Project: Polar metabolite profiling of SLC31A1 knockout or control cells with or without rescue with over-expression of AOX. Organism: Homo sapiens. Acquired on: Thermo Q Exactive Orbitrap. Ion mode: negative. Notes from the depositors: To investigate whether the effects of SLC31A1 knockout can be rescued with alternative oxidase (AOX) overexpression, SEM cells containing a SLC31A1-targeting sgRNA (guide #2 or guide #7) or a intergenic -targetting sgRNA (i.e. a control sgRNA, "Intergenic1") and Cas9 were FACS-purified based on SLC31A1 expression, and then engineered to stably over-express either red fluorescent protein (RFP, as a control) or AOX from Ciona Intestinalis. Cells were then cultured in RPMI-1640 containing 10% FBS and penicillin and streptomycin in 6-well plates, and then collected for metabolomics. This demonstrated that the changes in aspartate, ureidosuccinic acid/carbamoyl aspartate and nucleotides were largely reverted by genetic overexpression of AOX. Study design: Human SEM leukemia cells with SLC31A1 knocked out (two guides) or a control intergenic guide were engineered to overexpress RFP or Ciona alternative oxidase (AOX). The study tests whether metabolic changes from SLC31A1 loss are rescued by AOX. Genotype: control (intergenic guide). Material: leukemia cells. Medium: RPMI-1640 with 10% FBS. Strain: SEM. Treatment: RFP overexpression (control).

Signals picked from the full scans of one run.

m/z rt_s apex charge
233.031 422 2.2e6 -
303.036 422 1.6e6 -
181.992 424 3.7e6 1
274.000 424 3.0e6 1
114.056 425 4.9e6 1
261.062 428 3.3e7 1
105.019 428 2.6e7 -
367.007 428 2.4e6 -
461.075 428 1.8e6 1
171.030 430 7.1e6 -
138.002 434 2.3e6 -
190.094 436 1.6e6 -
180.067 436 1.5e6 1
219.032 437 3.9e6 1
394.965 443 8.0e7 1
257.982 443 2.5e7 1
306.986 443 1.2e7 1
138.986 443 2.9e6 -
229.987 443 2.6e6 -
152.989 443 2.3e6 1
119.035 443 2.1e6 -
394.967 449 5.0e7 1
257.982 449 1.1e7 1
306.986 449 6.8e6 1
88.004 449 1.7e6 -
323.063 451 2.8e6 1
94.981 452 4.0e6 -
130.015 460 7.8e6 -
131.035 461 2.7e6 1
164.028 463 3.6e6 -
277.038 464 1.5e6 1
363.038 465 1.4e6 1
142.999 466 1.8e6 -
355.052 467 2.1e6 -
173.009 467 7.0e6 -
226.997 467 3.1e6 -
103.004 469 5.0e7 -
96.970 469 3.8e6 -
367.070 469 2.6e6 1
335.043 470 3.2e7 1
